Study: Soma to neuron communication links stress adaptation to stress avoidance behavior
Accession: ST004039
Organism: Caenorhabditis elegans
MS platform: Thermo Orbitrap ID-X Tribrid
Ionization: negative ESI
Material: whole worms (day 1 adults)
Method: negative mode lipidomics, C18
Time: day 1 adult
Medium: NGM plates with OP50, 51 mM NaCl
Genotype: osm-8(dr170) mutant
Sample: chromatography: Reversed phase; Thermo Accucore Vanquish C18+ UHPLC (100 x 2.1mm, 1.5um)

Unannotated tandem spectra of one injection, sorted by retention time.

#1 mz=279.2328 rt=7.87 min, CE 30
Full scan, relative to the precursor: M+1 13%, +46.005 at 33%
data = [
    (53.4229, 79),
    (59.0139, 96),
    (279.2328, 999)
]

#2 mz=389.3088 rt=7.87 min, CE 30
data = [
    (59.0138, 999),
    (87.0088, 98),
    (110.1127, 63),
    (133.8974, 61)
]

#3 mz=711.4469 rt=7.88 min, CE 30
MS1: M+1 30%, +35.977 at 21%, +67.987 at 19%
data = [
    (353.0359, 999),
    (383.8495, 424),
    (399.3142, 481),
    (635.7651, 483)
]

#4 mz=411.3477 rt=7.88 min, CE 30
data = [
    (83.0502, 999),
    (110.4765, 531),
    (290.6276, 572),
    (411.3474, 990)
]

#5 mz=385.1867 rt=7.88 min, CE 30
data = [
    (59.0137, 999),
    (87.0076, 496),
    (113.0610, 583),
    (385.1903, 604)
]

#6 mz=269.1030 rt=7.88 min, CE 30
data = [
    (269.1013, 77),
    (269.1768, 247),
    (269.2124, 776),
    (269.2492, 999)
]

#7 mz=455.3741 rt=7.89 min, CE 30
data = [
    (59.0138, 481),
    (75.0088, 999),
    (245.7597, 293),
    (379.3581, 487)
]

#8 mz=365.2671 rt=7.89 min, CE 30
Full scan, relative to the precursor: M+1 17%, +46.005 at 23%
data = [
    (59.0136, 355),
    (283.2630, 999),
    (297.3504, 222),
    (365.2702, 345)
]

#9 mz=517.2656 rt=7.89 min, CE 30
data = [
    (59.0140, 641),
    (61.9883, 999),
    (144.9143, 574),
    (446.5105, 626)
]

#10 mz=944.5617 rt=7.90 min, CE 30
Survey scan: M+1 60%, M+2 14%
data = [
    (121.0066, 32),
    (141.0169, 999),
    (199.0966, 38),
    (279.2328, 87)
]

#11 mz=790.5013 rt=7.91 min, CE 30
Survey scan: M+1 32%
data = [
    (90.9390, 170),
    (187.0896, 187),
    (279.2333, 891),
    (280.2363, 999),
    (281.2453, 550),
    (301.2169, 901),
    (302.2218, 391),
    (626.7264, 195)
]

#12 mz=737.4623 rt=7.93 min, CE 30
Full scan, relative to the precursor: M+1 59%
data = [
    (92.0653, 819),
    (93.8927, 999),
    (100.9578, 817),
    (315.8395, 757),
    (549.7546, 964),
    (665.2964, 884)
]
